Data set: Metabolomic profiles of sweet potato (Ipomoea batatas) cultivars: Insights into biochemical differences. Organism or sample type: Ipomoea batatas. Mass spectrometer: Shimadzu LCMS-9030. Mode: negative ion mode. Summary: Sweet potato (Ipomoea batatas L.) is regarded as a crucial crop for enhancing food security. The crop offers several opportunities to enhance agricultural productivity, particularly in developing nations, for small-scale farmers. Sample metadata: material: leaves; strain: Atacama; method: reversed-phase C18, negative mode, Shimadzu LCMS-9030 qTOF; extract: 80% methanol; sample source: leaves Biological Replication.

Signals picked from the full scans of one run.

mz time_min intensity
691.1346 3.68 2.1e3
757.1978 3.68 1.6e3
727.2471 3.68 1.4e3
792.1887 3.68 1.4e3
813.1875 3.68 1.3e3
747.1769 3.68 1.1e3
240.0623 3.68 1.0e3
629.0836 3.69 4.2e3
967.2413 3.69 3.0e3
865.1896 3.69 2.7e3
622.1575 3.69 1.9e3
755.2780 3.69 1.9e3
571.0780 3.69 1.8e3
471.1519 3.69 1.6e3
532.6046 3.69 1.5e3
793.1706 3.69 1.5e3
531.8355 3.69 1.4e3
621.1457 3.69 1.3e3
902.2424 3.69 1.3e3
531.5408 3.69 1.3e3
785.1603 3.69 1.2e3
544.0492 3.69 1.2e3
761.1994 3.69 1.2e3
611.1412 3.69 1.1e3
619.1693 3.69 3.1e3
735.2154 3.69 2.7e3
554.1016 3.69 2.5e3
555.1168 3.69 2.2e3
645.0445 3.69 1.8e3
543.1168 3.69 1.2e3
842.2097 3.69 1.1e3
818.1797 3.69 1.0e3
897.1776 3.69 2.3e3
623.1610 3.69 2.3e3
425.1122 3.69 2.2e3
265.0539 3.69 1.7e3
787.1887 3.69 1.5e3
618.1838 3.69 1.4e3
996.2014 3.69 1.1e3
997.2453 3.70 2.5e3
779.2044 3.70 2.3e3
679.1608 3.70 2.3e3
207.0510 3.70 2.2e3
239.0925 3.70 2.1e3
876.2226 3.70 2.0e3
721.1584 3.70 1.4e3
774.1855 3.70 1.0e3
521.1303 3.70 3.4e3
980.2409 3.70 2.8e3
782.1931 3.70 2.1e3
991.2041 3.70 1.8e3
817.1803 3.70 1.6e3
898.2141 3.70 1.5e3
857.2100 3.70 1.3e3
483.1178 3.70 1.2e3
386.1176 3.70 1.2e3
934.2329 3.70 1.2e3
620.1718 3.70 1.2e3
366.0550 3.70 1.1e3
247.0820 3.70 1.1e3
964.2432 3.70 1.1e3
203.0924 3.70 3.4e3
421.1650 3.70 2.1e3
866.1986 3.70 1.7e3
369.1120 3.70 1.6e3
721.2004 3.70 1.4e3
601.1766 3.70 1.4e3
666.6470 3.70 1.3e3
898.1775 3.70 1.2e3
724.1215 3.70 1.0e3
498.6047 3.71 3.6e3
875.2303 3.71 1.9e3
469.1400 3.71 1.8e3
427.1252 3.71 1.7e3
737.1374 3.71 1.6e3
877.2245 3.71 1.2e3
736.2181 3.71 1.2e3
719.1475 3.71 1.1e3
463.2555 3.71 1.1e3
470.0853 3.71 1.1e3
563.2356 3.71 3.7e3
981.2487 3.71 2.2e3
931.2212 3.71 2.1e3
898.1995 3.71 1.8e3
835.2117 3.71 1.7e3
563.6436 3.71 1.6e3
961.2212 3.71 1.4e3
409.5913 3.71 1.3e3
536.1203 3.71 1.3e3
281.1393 3.71 1.2e3
664.1253 3.71 1.0e3
963.2405 3.72 1.9e3
461.0591 3.72 1.9e3
375.1312 3.72 1.5e3
531.5992 3.72 1.3e3
429.0144 3.72 1.0e3
977.2024 3.72 4.4e3
897.2087 3.72 3.3e3
432.1964 3.72 2.9e3
547.6312 3.72 2.4e3
